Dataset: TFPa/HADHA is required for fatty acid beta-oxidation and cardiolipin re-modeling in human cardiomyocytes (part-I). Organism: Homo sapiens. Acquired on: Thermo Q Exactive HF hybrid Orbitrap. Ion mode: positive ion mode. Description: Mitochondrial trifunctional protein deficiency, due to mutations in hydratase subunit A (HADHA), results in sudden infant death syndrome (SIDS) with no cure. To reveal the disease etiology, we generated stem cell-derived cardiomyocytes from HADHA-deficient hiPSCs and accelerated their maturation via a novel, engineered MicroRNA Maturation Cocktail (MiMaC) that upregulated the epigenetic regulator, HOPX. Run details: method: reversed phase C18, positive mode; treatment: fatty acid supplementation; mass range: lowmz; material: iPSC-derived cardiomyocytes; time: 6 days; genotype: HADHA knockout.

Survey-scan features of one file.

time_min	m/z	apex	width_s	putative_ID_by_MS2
10.29	827.710	4.9e6	4	C51H96O6 [M+Na]+
10.31	822.754	6.6e7	5	TG 48:1, C51H96O6 [M+NH4]+
10.31	892.832	4.9e6	5
10.32	149.023	3.1e7	4	C8H5O3+
10.33	848.770	2.1e8	5	TG 50:2, C53H98O6 [M+NH4]+
10.33	918.848	1.3e7	5
10.33	853.725	1.2e7	4	C53H98O6 [M+Na]+
10.33	932.863	4.2e6	6
10.35	141.000	3.5e6	10
10.36	919.852	9.7e6	5
10.37	880.743	7.0e6	7
10.38	874.786	3.1e8	5
10.38	900.801	1.5e8	5
10.38	944.864	1.7e7	5
10.38	970.879	7.6e6	6
10.38	958.879	5.6e6	5
10.38	218.692	3.1e6	5
10.39	879.741	1.2e7	7
10.39	976.833	3.9e6	13
10.42	905.757	9.3e6	10
10.42	984.895	2.8e6	8
10.43	131.162	3.2e6	5
10.54	926.817	4.4e7	7	TG 56:5, C59H104O6 [M+NH4]+
10.54	952.832	2.0e7	6	TG 58:6, C61H106O6 [M+NH4]+
10.54	931.772	7.6e6	8	C59H104O6 [M+Na]+
10.54	957.788	3.2e6	8	C61H106NaO6+
10.54	996.895	2.8e6	5
10.59	149.023	3.3e7	15	C8H5O3+
10.59	163.133	3.5e6	31
10.59	131.162	3.3e6	12
10.60	978.848	3.8e6	13	TG 60:7, C63H108O6 [M+NH4]+
10.62	301.141	4.0e6	14
10.65	141.000	3.8e6	19
10.66	829.726	2.7e6	4
10.71	551.503	3.9e6	3
10.71	850.786	4.0e8	4
10.71	824.770	1.0e8	4
10.71	920.863	2.2e7	5
10.71	855.741	8.9e6	4
10.71	934.878	6.0e6	5
